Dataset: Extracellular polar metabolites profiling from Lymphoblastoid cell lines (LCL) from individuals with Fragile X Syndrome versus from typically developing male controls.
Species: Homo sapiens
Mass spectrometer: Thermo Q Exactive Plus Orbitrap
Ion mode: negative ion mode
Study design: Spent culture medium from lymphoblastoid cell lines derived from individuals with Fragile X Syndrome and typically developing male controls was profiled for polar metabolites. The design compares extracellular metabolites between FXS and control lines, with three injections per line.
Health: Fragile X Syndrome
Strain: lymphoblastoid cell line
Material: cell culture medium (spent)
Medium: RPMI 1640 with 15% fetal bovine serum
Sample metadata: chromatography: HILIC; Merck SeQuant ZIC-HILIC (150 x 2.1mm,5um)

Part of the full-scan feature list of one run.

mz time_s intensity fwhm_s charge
201.089 416 7.9e4 9 -
187.073 416 7.7e4 14 -
98.035 416 7.4e4 12 -
134.060 416 6.5e4 16 -
141.029 416 6.2e4 10 -
147.055 416 5.3e4 30 -
192.077 416 5.1e4 6 -
214.965 416 5.0e4 7 -
115.002 417 7.6e4 10 -
283.069 417 6.2e4 12 -
150.055 417 4.2e4 19 -
220.007 419 2.6e5 7 -
295.084 419 2.1e5 9 1
89.020 419 1.4e5 6 -
185.154 419 9.6e4 99 -
338.114 419 7.3e4 9 -
253.997 419 6.9e4 13 -
308.013 419 4.7e4 20 -
339.110 419 2.4e5 8 -
294.088 419 5.2e4 9 1
114.018 420 1.7e5 7 -
132.019 420 1.3e5 6 -
94.040 420 9.4e4 7 -
155.035 420 8.5e4 6 -
154.061 420 8.2e4 14 -
182.046 420 7.7e4 6 -
137.046 420 7.1e4 6 -
158.035 420 6.9e4 16 -
148.062 420 6.8e4 17 -
360.130 420 6.1e4 9 1
109.076 420 6.1e4 37 -
176.057 420 5.6e4 6 -
115.050 420 5.6e4 26 -
172.070 420 5.0e4 6 -
92.032 420 4.9e4 17 -
126.055 420 4.7e4 12 -
227.068 420 4.6e4 4 -
135.044 422 2.2e5 32 -
78.917 423 3.5e5 4 -
132.029 423 8.9e4 16 -
92.994 423 4.7e4 13 -
217.952 424 5.8e4 12 -
234.955 424 5.5e4 12 -
261.978 424 4.9e4 10 -
110.999 424 4.9e4 16 -
239.003 424 4.8e4 16 -
242.960 426 9.0e4 14 -
213.185 426 6.3e4 23 -
293.049 426 5.3e4 10 -
315.094 427 1.8e5 9 -
74.992 427 1.2e5 46 -
82.953 427 9.4e4 59 -
146.024 427 5.4e4 27 -
322.083 428 3.7e5 14 -
89.026 429 1.7e5 6 -
279.053 429 6.0e4 14 -
276.987 429 5.0e4 13 -
300.009 429 4.9e4 7 -
303.058 429 4.8e4 9 -
153.016 430 8.6e4 13 -
302.007 430 5.1e4 9 -
95.060 430 4.4e4 7 -
304.978 430 1.0e5 12 -
140.918 432 1.4e5 19 -
243.100 432 1.1e5 3 -
256.059 432 8.1e4 15 -
185.046 432 7.2e4 10 -
282.111 432 6.5e4 7 -
189.002 432 6.4e4 12 -
230.068 432 5.9e4 4 -
200.067 432 5.8e4 9 -
338.957 432 5.8e4 9 -
257.819 432 5.3e4 7 -
138.019 432 5.3e4 17 -
92.032 432 5.1e4 6 -
278.116 432 4.8e4 4 -
108.044 432 4.7e4 39 -
268.095 432 4.6e4 4 -
226.109 432 4.6e4 7 -
258.099 432 4.5e4 10 -
181.841 433 1.7e5 9 -
179.843 433 1.3e5 9 -
72.992 433 1.1e5 20 -
77.968 433 8.2e4 72 -
176.849 433 7.3e4 7 -
124.039 433 7.2e4 10 -
255.822 433 6.9e4 4 -
78.965 433 6.2e4 16 -
144.037 433 4.6e4 7 -
266.946 435 2.5e5 10 -
142.916 435 2.1e5 13 -
267.100 435 6.6e4 7 -
193.035 435 6.5e4 7 -
170.046 435 5.4e4 9 -
263.105 435 4.8e4 4 -
129.018 436 2.3e5 14 -
97.028 436 1.8e5 16 -
95.013 436 1.6e5 16 -
178.814 436 1.4e5 13 -
224.979 436 1.3e5 10 -
